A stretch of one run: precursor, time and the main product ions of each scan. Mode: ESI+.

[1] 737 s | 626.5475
(123.040, 7), (137.056, 6), (179.069, 6), (195.101, 7), (209.079, 7), (226.952, 6), (290.244, 13), (329.160, 8), (341.156, 6), (626.547, 999)

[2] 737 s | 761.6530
(123.040, 14), (137.058, 9), (195.097, 11), (197.079, 9), (226.954, 8), (253.109, 7), (351.181, 8), (393.233, 6), (759.605, 7), (761.652, 999)

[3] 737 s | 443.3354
(121.063, 16), (123.041, 32), (179.068, 24), (193.085, 22), (197.079, 21), (237.112, 19), (295.154, 21), (441.201, 17), (441.268, 15), (443.335, 999)

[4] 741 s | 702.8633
(90.977, 82), (158.964, 205), (226.952, 999), (227.957, 41), (294.942, 58), (362.926, 133), (430.914, 44)

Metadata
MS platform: maXis
Run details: run type: standard; material: synthetic N-acyl amide mixture from C22:2 fatty acid; method: LC-MS/MS positive mode, maXis Q-ToF
Project: Synthetic mixtures of acyl amides
Repository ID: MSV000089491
